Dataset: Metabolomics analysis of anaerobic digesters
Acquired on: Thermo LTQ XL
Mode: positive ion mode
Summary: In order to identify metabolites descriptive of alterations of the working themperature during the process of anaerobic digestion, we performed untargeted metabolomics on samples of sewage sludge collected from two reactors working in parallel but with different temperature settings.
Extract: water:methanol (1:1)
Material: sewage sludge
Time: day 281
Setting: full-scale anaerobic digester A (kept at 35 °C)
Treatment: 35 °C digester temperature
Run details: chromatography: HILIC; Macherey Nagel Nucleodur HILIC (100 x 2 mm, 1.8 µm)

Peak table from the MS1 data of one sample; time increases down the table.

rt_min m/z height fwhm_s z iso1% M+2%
13.49 240.999 1.3e5 52 - - -
13.49 183.061 1.5e4 23 - - -
13.49 197.960 1.3e4 43 - - -
13.51 262.042 9.3e3 6 - - -
13.51 81.520 9.0e3 26 - - -
13.52 222.004 1.0e5 52 - - -
13.52 105.042 4.3e4 54 - - -
13.52 98.975 3.5e4 13 - - -
13.52 414.953 2.7e4 9 - - -
13.52 124.094 1.5e4 10 - - -
13.52 496.955 1.4e4 48 - - -
13.54 338.967 1.0e5 51 - - -
13.54 268.103 2.3e4 20 - - -
13.54 358.011 1.5e4 10 - - -
13.54 317.988 1.4e4 12 - - -
13.54 370.295 1.1e4 24 - - -
13.54 184.971 8.5e3 8 - - -
13.55 278.955 7.6e4 55 - - -
13.55 77.071 1.1e4 4 - - -
13.57 79.990 1.4e4 18 - - -
13.58 325.072 3.8e4 5 - - -
13.58 114.091 1.6e4 19 - - -
13.60 384.082 4.5e4 43 - - -
13.60 104.107 2.5e4 6 - - -
13.60 82.026 2.0e4 20 - - -
13.60 436.944 1.6e4 51 - - -
13.60 168.123 8.9e3 12 - - -
13.60 158.981 7.8e3 10 - - -
13.61 200.018 3.1e4 12 - - -
13.61 158.986 1.5e4 12 - - -
13.63 223.009 8.5e3 19 - - -
13.63 83.060 8.1e3 4 - - -
13.64 325.072 2.4e4 5 - - -
13.64 274.274 1.0e4 11 - - -
13.66 98.975 2.7e4 5 - - -
13.66 217.104 1.1e4 7 - - -
13.66 139.999 1.1e4 11 - - -
13.67 158.996 3.5e5 12 - - -
13.67 177.007 1.1e4 12 - - -
13.67 213.934 8.9e3 18 - - -
13.69 164.106 1.2e5 10 - - -
13.69 200.018 4.4e4 7 - - -
13.69 81.987 4.1e4 7 - - -
13.69 200.018 2.6e4 12 - - -
13.69 60.045 1.3e4 14 - - -
13.69 165.050 1.2e4 19 - - -
13.69 158.000 1.0e4 22 - - -
13.69 139.988 8.6e3 34 - - -
13.70 165.115 1.4e4 35 - - -
13.70 200.031 1.1e4 5 - - -
13.70 286.097 9.8e3 12 - - -
13.72 242.002 1.3e4 6 - - -
13.72 163.132 8.7e3 19 - - -
13.73 104.992 3.0e5 18 - - -
13.73 309.098 3.7e4 5 - - -
13.73 286.123 1.5e4 10 - - -
13.73 274.187 1.0e4 18 - - -
13.73 164.092 9.7e3 28 - - -
13.73 166.116 9.1e3 10 - - -
13.75 268.097 3.2e4 4 - - -
13.75 326.068 2.7e4 15 - - -
13.75 260.196 1.6e4 20 - - -
13.75 164.140 1.4e4 40 - - -
13.76 112.895 2.0e4 22 - - -
13.76 420.279 1.3e4 10 - - -
13.76 191.022 1.1e4 5 - - -
13.76 256.939 1.0e4 11 - - -
13.77 123.091 2.8e5 5 - - -
13.77 464.306 1.0e4 14 - - -
13.79 158.996 2.9e5 9 - - -
13.79 199.001 2.0e4 27 - - -
13.79 59.061 1.8e4 9 - - -
13.79 64.016 1.6e4 9 - - -
13.79 200.031 1.1e4 12 - - -
13.80 165.109 3.3e5 37 - - -
13.80 150.094 1.7e4 36 - - -
13.83 286.120 3.3e4 8 - - -
13.83 98.975 2.6e4 15 - - -
13.83 218.996 1.6e4 32 - - -
13.83 370.295 1.1e4 5 - - -
13.83 222.152 1.1e4 19 - - -
13.83 180.987 1.0e4 25 - - -
13.83 146.980 9.6e3 10 - - -
13.83 90.525 9.6e3 13 - - -
13.83 306.263 8.8e3 12 - - -
13.85 131.162 1.0e4 20 - - -
13.86 301.984 1.0e4 10 - - -
13.86 593.201 8.5e3 10 - - -
13.86 261.130 8.1e3 4 - - -
13.88 165.109 3.2e5 10 1 6 -
13.88 164.106 1.0e5 9 - - -
13.88 325.073 3.4e4 45 - - -
13.88 294.929 3.3e4 29 - - -
13.88 124.094 1.8e4 25 - - -
13.88 164.100 1.3e4 23 - - -
13.89 158.984 1.6e4 9 - - -
13.89 339.971 1.2e4 8 - - -
13.91 309.099 2.9e4 24 - - -
13.91 96.921 1.9e4 16 - - -
13.91 200.012 1.1e4 9 - - -
13.92 146.094 2.2e4 24 - - -
13.92 298.994 1.2e4 30 - - -
13.94 123.091 2.9e5 12 - - -
13.94 80.993 9.8e3 9 - - -
13.94 193.143 8.6e3 4 - - -
13.95 83.060 9.1e3 5 - - -
13.95 257.967 8.0e3 5 - - -
13.97 164.121 1.1e4 19 - - -
13.98 130.158 1.5e5 92 - - -
13.98 98.975 2.7e4 9 - - -
13.98 104.107 1.9e4 17 - - -
13.98 159.999 1.6e4 10 - - -
13.98 118.086 1.6e4 5 - - -
13.98 370.295 1.3e4 25 - - -
13.98 164.123 9.4e3 17 - - -
14.00 164.125 1.1e4 7 - - -
14.01 166.116 8.9e3 5 - - -
14.03 200.018 2.7e4 12 - - -
14.03 242.087 2.2e4 23 - - -
14.03 310.092 1.5e4 19 - - -
14.03 567.328 1.1e4 21 - - -
14.03 200.013 1.1e4 21 - - -
14.04 164.104 3.3e4 18 - - -
14.04 165.115 1.4e4 94 - - -
14.04 139.992 9.5e3 10 - - -
14.04 339.971 8.8e3 7 - - -
14.04 207.159 8.5e3 12 - - -
14.06 180.978 3.1e5 28 - - -
14.06 164.106 9.9e4 6 - - -
14.06 118.086 3.0e4 17 - - -
14.06 139.988 9.5e3 12 - - -
14.07 200.014 1.5e4 27 - - -
14.07 158.986 1.5e4 7 - - -
14.07 200.030 1.2e4 16 - - -
14.07 360.958 1.1e4 4 - - -
14.07 289.113 9.8e3 16 - - -
14.07 158.001 8.1e3 9 - - -
14.09 164.106 4.3e4 5 - - -
14.09 419.276 3.5e4 107 - - -
14.09 105.042 3.2e4 8 - - -
14.09 146.980 1.0e4 13 - - -
14.10 81.987 5.1e4 44 - - -
14.10 98.975 3.3e4 7 - - -
14.10 262.041 1.2e4 12 - - -
14.10 81.520 9.5e3 15 - - -
14.12 242.003 8.8e3 10 - - -
14.12 194.693 8.1e3 39 - - -
14.13 164.107 9.6e4 5 - - -
14.13 200.028 2.9e4 6 - - -
14.13 286.122 1.5e4 5 - - -
14.13 391.284 1.4e4 21 - - -
14.13 139.989 1.1e4 44 - - -
14.15 286.119 4.2e4 4 - - -
14.15 325.068 1.6e4 12 - - -
14.16 268.097 2.8e4 12 - - -
14.16 96.921 1.6e4 18 - - -
14.16 298.994 1.3e4 16 - - -
14.16 464.306 1.3e4 24 - - -
14.16 200.996 9.8e3 29 - - -
14.16 261.130 9.5e3 12 - - -
14.17 420.280 1.2e4 29 - - -
14.17 243.287 8.8e3 22 - - -
14.19 358.368 8.6e3 7 - - -
14.22 158.012 1.8e5 49 1 5 -
14.22 192.141 8.3e4 36 - - -
14.22 141.005 1.8e4 20 - - -
14.22 82.026 1.3e4 24 - - -
14.22 217.104 1.1e4 21 - - -
14.22 261.047 9.9e3 5 - - -
14.23 158.996 3.6e5 12 - - -
14.23 104.992 9.8e4 8 - - -
14.23 101.071 5.4e4 52 - - -
14.23 77.071 2.0e4 41 - - -
14.23 104.107 1.9e4 13 - - -
14.23 309.099 1.8e4 11 - - -
14.23 269.100 8.8e3 12 - - -
14.26 523.302 1.3e4 48 - - -
14.26 168.122 1.1e4 12 - - -
14.28 123.091 3.7e5 4 - - -
14.28 326.067 1.8e4 34 - - -
14.28 280.952 1.2e4 10 - - -
14.28 166.116 1.2e4 16 - - -
14.29 268.103 1.4e4 28 - - -
14.29 164.121 1.3e4 7 - - -
14.29 480.979 8.4e3 5 - - -
14.31 184.062 3.4e4 13 - - -
14.31 266.036 3.3e4 12 - - -
14.31 338.963 3.3e4 10 - - -
14.31 104.107 1.3e4 11 - - -
14.31 268.033 1.2e4 9 - - -
14.31 166.998 8.3e3 4 - - -
14.32 282.013 1.1e5 20 1 10 -
14.32 142.034 7.5e4 14 - - -
14.32 201.072 7.1e4 14 1 15 -
14.32 368.104 1.5e4 8 - - -
14.32 144.032 1.3e4 12 - - -
14.32 247.004 1.3e4 14 - - -
14.32 125.025 8.9e3 5 - - -
14.34 165.050 3.7e5 12 1 4 9
14.34 202.056 1.5e5 12 1 10 -
